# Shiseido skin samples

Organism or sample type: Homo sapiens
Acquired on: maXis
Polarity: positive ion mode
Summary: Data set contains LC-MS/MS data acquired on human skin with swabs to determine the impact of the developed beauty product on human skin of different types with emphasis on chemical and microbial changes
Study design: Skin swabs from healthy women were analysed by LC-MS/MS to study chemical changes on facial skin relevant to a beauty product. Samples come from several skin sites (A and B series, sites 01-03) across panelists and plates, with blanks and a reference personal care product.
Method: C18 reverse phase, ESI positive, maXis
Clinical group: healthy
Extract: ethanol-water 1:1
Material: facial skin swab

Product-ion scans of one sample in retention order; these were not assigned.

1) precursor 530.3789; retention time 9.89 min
peak_mz=132.9873 | relInt=21; peak_mz=151.0987 | relInt=24; peak_mz=160.9492 | relInt=19; peak_mz=175.0893 | relInt=21; peak_mz=226.9529 | relInt=49; peak_mz=268.9669 | relInt=11; peak_mz=300.8741 | relInt=18; peak_mz=355.0556 | relInt=16; peak_mz=416.1390 | relInt=3; peak_mz=486.7792 | relInt=10; peak_mz=530.3720 | relInt=100

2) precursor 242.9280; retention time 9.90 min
peak_mz=174.9400 | relInt=100; peak_mz=189.1001 | relInt=13; peak_mz=214.1346 | relInt=85; peak_mz=241.1086 | relInt=74

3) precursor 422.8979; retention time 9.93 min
peak_mz=216.9252 | relInt=29; peak_mz=222.9112 | relInt=49; peak_mz=223.9058 | relInt=32; peak_mz=240.9207 | relInt=100; peak_mz=240.9932 | relInt=34; peak_mz=242.9108 | relInt=20; peak_mz=262.9066 | relInt=25; peak_mz=280.9079 | relInt=21; peak_mz=290.9062 | relInt=20; peak_mz=308.9033 | relInt=93; peak_mz=320.8523 | relInt=28; peak_mz=330.9172 | relInt=22; peak_mz=348.9211 | relInt=22; peak_mz=360.8525 | relInt=92; peak_mz=361.8507 | relInt=20; peak_mz=376.8993 | relInt=33; peak_mz=377.0397 | relInt=27; peak_mz=408.2929 | relInt=23

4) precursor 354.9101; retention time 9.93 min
peak_mz=87.0420 | relInt=34; peak_mz=90.9763 | relInt=41; peak_mz=200.9125 | relInt=27; peak_mz=216.9202 | relInt=29; peak_mz=222.9081 | relInt=18; peak_mz=223.8971 | relInt=5; peak_mz=240.9245 | relInt=100; peak_mz=300.8893 | relInt=24; peak_mz=308.8969 | relInt=16; peak_mz=308.9281 | relInt=20; peak_mz=311.1724 | relInt=25; peak_mz=320.8574 | relInt=19; peak_mz=338.8687 | relInt=12

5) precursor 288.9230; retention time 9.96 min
peak_mz=156.8918 | relInt=23; peak_mz=200.8897 | relInt=25; peak_mz=209.8981 | relInt=28; peak_mz=220.9353 | relInt=100; peak_mz=222.9399 | relInt=22; peak_mz=224.8978 | relInt=22; peak_mz=233.9335 | relInt=48; peak_mz=242.8743 | relInt=25; peak_mz=244.9215 | relInt=21; peak_mz=250.9337 | relInt=95; peak_mz=258.9170 | relInt=32; peak_mz=261.9219 | relInt=35; peak_mz=262.9192 | relInt=22; peak_mz=269.9183 | relInt=25; peak_mz=278.8954 | relInt=24; peak_mz=282.9132 | relInt=23; peak_mz=283.1212 | relInt=23; peak_mz=284.9374 | relInt=33

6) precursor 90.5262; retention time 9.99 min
peak_mz=79.0167 | relInt=42; peak_mz=88.0237 | relInt=100; peak_mz=88.0885 | relInt=4

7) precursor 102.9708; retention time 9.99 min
peak_mz=84.9600 | relInt=100; peak_mz=84.9824 | relInt=5; peak_mz=88.0239 | relInt=20; peak_mz=97.0290 | relInt=19; peak_mz=102.9696 | relInt=24

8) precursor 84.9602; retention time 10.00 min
peak_mz=84.9592 | relInt=100
